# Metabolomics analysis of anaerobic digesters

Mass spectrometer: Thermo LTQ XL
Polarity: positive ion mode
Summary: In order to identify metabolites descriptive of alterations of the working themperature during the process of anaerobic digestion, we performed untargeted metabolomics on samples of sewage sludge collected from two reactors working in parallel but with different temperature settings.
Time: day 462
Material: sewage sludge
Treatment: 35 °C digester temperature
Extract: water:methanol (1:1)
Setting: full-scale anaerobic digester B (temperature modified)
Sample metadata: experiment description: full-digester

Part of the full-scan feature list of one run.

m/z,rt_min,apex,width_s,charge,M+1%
193.144,13.61,1.1e4,6,-,-
391.284,13.61,9.3e3,11,-,-
112.895,13.63,2.8e4,11,-,-
274.274,13.63,1.4e4,36,-,-
288.117,13.64,2.1e4,12,-,-
243.288,13.64,9.4e3,5,-,-
140.001,13.66,2.5e5,16,-,-
158.996,13.66,1.7e5,5,-,-
164.116,13.66,2.4e4,5,-,-
222.152,13.66,1.0e4,23,-,-
298.994,13.69,2.1e4,16,-,-
240.015,13.69,2.0e4,57,-,-
164.096,13.69,1.1e4,4,-,-
114.091,13.69,1.1e4,10,-,-
240.999,13.70,1.1e5,105,-,-
222.005,13.70,8.4e4,43,1,11
197.955,13.70,1.9e4,5,-,-
436.945,13.70,1.4e4,16,-,-
261.047,13.70,1.1e4,12,-,-
139.987,13.70,8.0e3,4,-,-
131.117,13.72,8.3e4,15,-,-
200.018,13.72,3.7e4,27,-,-
317.989,13.72,2.1e4,8,-,-
200.042,13.72,1.7e4,51,-,-
200.013,13.72,1.4e4,12,-,-
197.960,13.72,1.3e4,6,-,-
162.008,13.72,1.1e4,12,-,-
167.110,13.72,1.1e4,12,-,-
356.472,13.72,9.8e3,6,-,-
338.967,13.73,1.3e5,28,1,8
164.106,13.73,5.3e4,7,-,-
255.989,13.73,2.3e4,10,-,-
164.099,13.73,1.8e4,18,-,-
166.114,13.73,1.7e4,28,-,-
420.971,13.73,1.3e4,10,-,-
143.994,13.73,1.3e4,23,-,-
496.956,13.73,1.2e4,28,-,-
330.897,13.73,1.1e4,6,-,-
199.982,13.73,9.9e3,6,-,-
306.264,13.73,9.4e3,20,-,-
185.021,13.73,9.2e3,18,-,-
258.971,13.73,9.1e3,12,-,-
572.943,13.73,9.0e3,11,-,-
180.978,13.75,3.4e5,44,-,-
200.018,13.75,2.6e4,5,-,-
104.107,13.75,2.3e4,29,-,-
164.119,13.75,1.6e4,10,-,-
80.993,13.75,1.1e4,12,-,-
199.001,13.75,1.1e4,6,-,-
242.003,13.75,9.4e3,12,-,-
158.012,13.76,2.6e5,8,-,-
355.945,13.76,8.6e3,14,-,-
177.007,13.78,1.2e4,15,-,-
98.975,13.79,5.2e4,9,-,-
260.197,13.79,2.6e4,12,-,-
309.098,13.79,1.6e4,11,-,-
307.488,13.79,1.5e4,9,-,-
277.478,13.79,1.3e4,9,-,-
262.042,13.79,1.2e4,21,-,-
391.284,13.79,1.1e4,13,-,-
206.046,13.79,1.1e4,7,-,-
202.056,13.79,1.0e4,9,-,-
165.109,13.81,2.4e5,19,-,-
201.020,13.81,9.3e3,14,-,-
274.187,13.81,8.2e3,12,-,-
508.332,13.82,1.0e4,12,-,-
158.000,13.82,9.5e3,5,-,-
278.955,13.84,7.7e4,58,-,-
77.071,13.84,2.4e4,36,-,-
200.029,13.84,2.0e4,7,-,-
463.304,13.84,1.6e4,9,-,-
191.022,13.84,1.5e4,9,-,-
301.984,13.84,1.2e4,16,-,-
398.988,13.84,1.1e4,4,-,-
370.295,13.84,1.0e4,20,-,-
250.941,13.84,1.0e4,8,-,-
257.977,13.84,9.5e3,7,-,-
98.965,13.84,8.3e3,12,-,-
196.952,13.85,4.1e5,28,-,-
98.975,13.85,4.3e4,12,-,-
524.306,13.85,1.3e4,24,-,-
257.967,13.85,1.2e4,25,-,-
158.983,13.87,2.0e4,43,-,-
223.010,13.87,1.1e4,18,-,-
146.095,13.87,9.3e3,12,-,-
181.981,13.87,8.0e3,18,-,-
200.026,13.88,4.2e4,18,-,-
286.122,13.88,1.3e4,6,-,-
309.099,13.91,1.7e4,23,-,-
360.959,13.91,1.0e4,10,-,-
282.013,13.91,9.6e3,14,-,-
164.094,13.91,7.9e3,9,-,-
165.013,13.93,1.2e4,16,-,-
90.525,13.94,1.5e4,5,-,-
330.897,13.94,9.4e3,24,-,-
200.105,13.94,8.8e3,33,-,-
59.047,13.94,8.5e3,14,-,-
288.117,13.96,1.5e4,26,-,-
474.977,13.96,1.4e4,10,-,-
268.103,13.96,1.2e4,17,-,-
199.001,13.96,1.1e4,25,-,-
164.120,13.97,1.2e4,9,-,-
80.993,13.97,1.0e4,4,-,-
194.638,13.97,9.1e3,21,-,-
232.929,13.97,8.1e3,8,-,-
268.097,13.98,2.7e4,15,-,-
256.952,13.98,1.7e4,21,-,-
274.274,13.98,1.5e4,14,-,-
277.477,13.98,1.2e4,17,-,-
420.971,13.98,1.1e4,16,-,-
307.488,13.98,1.1e4,8,-,-
139.988,13.98,1.0e4,24,-,-
256.945,13.98,9.4e3,11,-,-
375.016,13.98,9.2e3,12,-,-
105.042,14.00,2.6e4,9,-,-
326.067,14.00,2.0e4,13,-,-
158.985,14.03,2.3e4,29,-,-
325.072,14.04,2.5e4,6,-,-
114.091,14.04,1.8e4,26,-,-
223.009,14.04,8.5e3,20,-,-
370.295,14.06,1.3e4,9,-,-
83.060,14.06,8.2e3,8,-,-
167.110,14.07,9.0e3,5,-,-
202.969,14.09,1.0e4,8,-,-
139.992,14.09,1.0e4,14,-,-
61.048,14.10,1.2e4,11,-,-
191.022,14.10,1.2e4,16,-,-
158.988,14.10,8.4e3,6,-,-
123.091,14.15,3.9e5,15,-,-
98.975,14.15,5.8e4,10,-,-
164.122,14.15,1.5e4,23,-,-
455.348,14.15,1.2e4,25,-,-
98.000,14.15,1.0e4,8,-,-
98.965,14.15,8.8e3,12,-,-
325.073,14.16,2.2e4,21,-,-
200.035,14.16,9.8e3,13,-,-
158.993,14.16,8.3e3,12,-,-
287.116,14.18,1.0e5,12,-,-
212.086,14.18,1.3e4,17,-,-
112.896,14.19,1.8e4,17,-,-
96.921,14.19,1.7e4,24,-,-
286.108,14.19,1.6e4,11,-,-
177.007,14.19,1.1e4,18,-,-
306.264,14.19,1.1e4,22,-,-
310.092,14.19,9.4e3,9,-,-
123.091,14.21,4.2e5,7,-,-
200.027,14.21,3.8e4,36,-,-
200.019,14.21,3.7e4,18,-,-
200.018,14.21,3.6e4,18,-,-
139.989,14.21,1.0e4,25,-,-
551.355,14.24,1.1e4,18,-,-
259.060,14.24,1.1e4,12,-,-
590.427,14.24,1.0e4,10,-,-
157.997,14.24,9.9e3,30,-,-
464.306,14.24,9.6e3,16,-,-
164.125,14.24,9.4e3,12,-,-
104.107,14.25,2.5e4,46,-,-
274.274,14.25,1.4e4,12,-,-
181.981,14.27,8.2e3,9,-,-
277.105,14.27,8.1e3,7,-,-
170.128,14.28,2.5e4,14,-,-
167.110,14.28,1.2e4,6,-,-
164.140,14.30,1.7e4,33,-,-
96.921,14.30,1.5e4,17,-,-
284.085,14.30,1.2e4,10,-,-
139.986,14.30,1.1e4,7,-,-
339.971,14.30,9.7e3,15,-,-
158.012,14.33,2.7e5,30,-,-
165.109,14.33,2.4e5,20,1,7
288.118,14.33,1.4e4,12,-,-
191.022,14.33,9.7e3,6,-,-
199.982,14.33,8.7e3,16,-,-
310.091,14.34,1.2e4,5,-,-
256.947,14.34,1.2e4,17,-,-
201.020,14.34,1.0e4,8,-,-
114.893,14.34,1.0e4,27,-,-
535.854,14.35,1.4e4,7,-,-
65.019,14.35,1.4e4,12,-,-
98.965,14.35,8.4e3,12,-,-
252.939,14.37,2.2e4,12,-,-
568.332,14.37,1.1e4,10,-,-
180.965,14.37,8.7e3,5,-,-
287.117,14.38,8.7e4,61,-,-
235.913,14.38,2.1e4,12,-,-
296.927,14.38,9.6e3,5,-,-
158.000,14.38,8.6e3,19,-,-
98.975,14.40,4.1e4,17,-,-
324.845,14.40,3.3e4,9,-,-
142.034,14.40,2.8e4,19,-,-
341.872,14.40,2.5e4,11,-,-
322.847,14.40,2.2e4,10,-,-
339.874,14.40,1.9e4,12,-,-
326.844,14.40,1.5e4,11,-,-
303.944,14.40,1.4e4,16,-,-
343.870,14.40,1.2e4,7,-,-
284.011,14.40,1.1e4,8,-,-
375.850,14.40,1.0e4,7,-,-
355.991,14.41,2.6e4,11,-,-
373.018,14.41,2.0e4,16,-,-
446.921,14.41,1.9e4,10,-,-
